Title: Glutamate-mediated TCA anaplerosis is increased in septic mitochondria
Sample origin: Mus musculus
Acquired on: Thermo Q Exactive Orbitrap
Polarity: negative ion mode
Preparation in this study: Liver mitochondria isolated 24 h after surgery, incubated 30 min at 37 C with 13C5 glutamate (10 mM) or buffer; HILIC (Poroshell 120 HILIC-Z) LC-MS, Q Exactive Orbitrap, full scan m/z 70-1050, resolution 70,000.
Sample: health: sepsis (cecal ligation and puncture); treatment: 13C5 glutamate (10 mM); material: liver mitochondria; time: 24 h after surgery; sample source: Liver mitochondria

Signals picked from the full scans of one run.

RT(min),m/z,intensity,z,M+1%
5.78,156.103,1.3e6,-,-
5.78,151.060,7.6e5,-,-
5.78,499.168,3.1e5,-,-
5.81,231.136,1.4e6,1,11
5.81,114.056,6.1e5,-,-
5.82,215.141,1.3e6,1,12
5.82,103.040,8.0e5,-,-
5.83,187.109,2.1e5,-,-
5.84,114.056,7.2e5,-,-
5.84,94.030,6.9e5,-,-
5.84,105.038,4.2e5,-,-
5.84,132.031,3.5e5,-,-
5.85,156.103,1.3e6,-,-
5.85,119.035,2.1e5,-,-
5.89,159.078,2.3e5,-,-
5.90,217.084,3.0e6,1,9
5.90,203.068,2.8e6,1,8
5.90,153.067,9.9e5,-,-
5.90,132.049,8.7e5,-,-
5.90,222.100,8.7e5,-,-
5.92,156.103,1.3e6,-,-
5.92,94.030,5.8e5,-,-
5.93,140.108,1.6e6,-,-
5.93,87.045,1.0e6,-,-
5.93,148.041,7.1e5,1,4
5.98,156.103,1.4e6,-,-
5.98,148.041,7.8e5,-,-
5.98,114.056,6.9e5,-,-
5.99,153.067,1.9e6,-,-
5.99,133.050,2.3e5,-,-
6.02,146.046,5.2e5,-,-
6.02,275.126,2.8e5,-,-
6.03,157.091,8.0e5,-,-
6.05,151.051,2.6e5,-,-
6.08,132.049,4.5e6,-,-
6.08,105.066,1.4e6,-,-
6.08,151.112,4.7e5,-,-
6.08,151.013,4.2e5,-,-
6.08,151.090,2.3e5,-,-
6.08,151.114,1.9e5,-,-
6.09,233.079,8.1e5,-,-
6.09,152.069,7.4e5,-,-
6.10,152.060,2.8e6,-,-
6.10,607.274,1.2e6,-,-
6.10,302.130,1.1e6,-,-
6.10,87.045,1.0e6,1,7
6.10,219.063,8.0e5,-,-
6.10,238.095,3.9e5,1,19
6.10,88.059,3.6e5,-,-
6.10,455.204,3.4e5,-,-
6.11,146.046,2.1e6,1,6
6.11,683.308,8.7e5,1,10
6.11,834.873,5.5e5,1,48
6.11,150.523,4.4e5,2,34
6.11,151.606,4.2e5,1,15
6.11,104.054,3.3e5,-,-
6.11,910.403,2.9e5,2,153
6.11,758.337,2.3e5,-,-
6.11,151.316,2.2e5,-,-
6.11,150.063,2.1e5,-,-
6.12,105.066,2.0e6,1,14
6.12,759.341,1.7e6,1,10
6.12,134.036,1.4e6,-,-
6.12,149.056,6.4e5,-,-
6.12,305.138,3.3e5,-,-
6.12,606.270,2.0e5,-,-
6.12,131.046,1.9e5,-,-
6.13,911.407,2.1e6,1,9
6.13,835.374,1.4e6,1,12
6.13,987.439,6.3e5,-,-
6.13,758.840,4.6e5,1,30
6.13,102.056,3.5e5,-,-
6.13,682.806,3.4e5,1,41
6.14,986.938,3.2e5,-,-
6.15,75.009,9.6e5,-,-
6.15,105.038,8.0e5,1,12
6.15,150.524,5.5e5,2,27
6.15,151.605,5.1e5,-,-
6.15,151.054,4.0e5,-,-
6.15,151.082,3.3e5,-,-
6.16,167.058,3.0e5,-,-
6.16,151.049,2.5e5,-,-
6.16,289.116,2.2e5,-,-
6.16,151.089,2.2e5,-,-
6.17,106.072,2.2e5,-,-
6.18,274.105,7.5e5,-,-
6.19,148.041,7.1e5,-,-
6.20,133.055,3.2e5,-,-
6.23,94.030,5.6e5,-,-
6.24,156.103,1.3e6,-,-
6.24,278.115,2.3e5,-,-
6.25,246.074,2.1e5,-,-
6.28,260.090,2.8e6,-,-
6.30,434.142,2.7e5,1,14
6.31,324.112,6.8e5,-,-
6.31,185.057,3.6e5,-,-
6.31,261.093,3.0e5,1,11
6.31,121.033,2.9e5,-,-
6.31,119.035,2.8e5,-,-
6.32,160.117,6.1e5,-,-
6.32,102.038,4.6e5,-,-
6.32,341.080,4.5e5,-,-
6.32,203.068,4.0e5,1,9
6.32,341.089,2.6e5,-,-
6.34,499.168,4.4e5,-,-
6.34,205.110,2.7e5,-,-
6.34,493.180,2.6e5,-,-
6.36,132.031,4.8e6,-,-
6.36,347.097,2.4e6,-,-
6.36,151.066,6.5e5,-,-
6.36,215.141,3.6e5,-,-
6.36,521.150,3.5e5,-,-
6.36,363.062,2.6e5,-,-
6.37,369.079,7.1e5,-,-
6.39,102.976,3.7e5,-,-
6.39,99.009,2.7e5,-,-
6.40,229.084,3.0e5,-,-
6.42,167.021,6.6e5,1,6
6.43,119.035,2.8e5,-,-
6.44,156.103,1.7e6,1,8
6.44,249.032,5.0e5,-,-
6.44,243.099,4.0e5,1,11
6.45,277.093,2.7e5,-,-
6.45,172.042,2.3e5,-,-
6.46,219.051,2.5e5,-,-
6.47,233.066,1.7e6,-,-
6.48,233.079,3.8e6,1,9
6.48,208.065,1.4e6,-,-
6.51,88.041,5.0e5,-,-
6.51,119.035,3.3e5,-,-
6.52,136.044,8.2e5,-,-
6.52,287.051,3.5e5,-,-
6.53,306.083,1.8e6,1,4
6.54,148.041,6.9e5,-,-
6.54,328.065,3.9e5,-,-
6.56,141.017,4.8e6,-,-
6.58,252.111,2.6e6,1,5
6.58,247.094,4.0e6,1,10
6.58,274.105,1.1e6,1,12
6.59,296.087,2.2e5,-,-
6.61,236.016,4.3e5,-,-
6.61,214.034,3.5e5,-,-
6.61,114.020,3.0e5,-,-
6.62,208.066,1.3e6,-,-
6.62,211.034,3.3e5,-,-
6.66,119.035,3.0e5,-,-
6.67,171.042,3.1e5,-,-
6.69,241.033,2.1e5,-,-
6.71,113.025,1.9e5,-,-
6.72,280.177,2.9e5,-,-
6.73,132.067,2.2e5,-,-
6.76,199.073,2.9e5,-,-
6.77,133.052,3.9e6,-,-
6.77,217.084,1.9e6,1,8
6.78,239.066,6.9e5,1,9
6.78,201.052,2.7e5,-,-
6.79,272.162,3.9e5,1,15
6.79,241.045,3.0e5,-,-
6.79,219.063,2.0e5,-,-
6.80,255.049,1.7e6,-,-
6.85,337.052,2.4e5,-,-
6.87,333.108,3.8e5,1,16
6.92,119.035,3.8e5,-,-
6.93,140.108,1.9e6,-,-
6.93,231.136,2.7e5,1,11
6.96,154.013,1.1e6,-,-
6.97,333.060,1.2e6,-,-
6.99,280.139,3.0e5,-,-
7.01,361.139,1.9e5,-,-
7.04,279.136,2.2e6,-,-
7.04,269.076,6.2e5,-,-
7.05,292.131,2.7e6,1,14
7.05,247.094,2.2e6,1,10
7.05,242.079,2.8e5,-,-
7.06,260.090,3.7e5,1,11
7.08,282.072,2.0e5,-,-
7.09,173.045,3.9e6,-,-
7.13,322.188,5.5e5,-,-
7.14,133.052,2.3e6,-,-
7.15,221.094,1.5e6,1,11
7.15,248.116,4.4e5,-,-
7.18,247.113,4.2e6,-,-
7.18,329.116,3.2e5,-,-
7.20,119.035,4.4e5,-,-
7.23,98.061,2.4e5,-,-
7.27,203.068,2.3e5,-,-
7.28,185.057,3.2e5,-,-
7.29,225.050,4.4e5,-,-
7.29,308.100,3.1e5,-,-
7.35,262.167,5.2e5,-,-
7.35,330.168,2.2e5,-,-
7.39,187.010,2.0e5,-,-
7.42,193.036,3.5e5,-,-
7.42,313.145,3.1e5,-,-
7.45,394.128,2.5e5,1,19
7.50,119.035,4.8e5,-,-
7.50,95.025,2.1e5,-,-
7.51,233.097,1.2e6,1,11
7.51,299.007,6.0e5,-,-
7.52,155.119,3.9e5,-,-
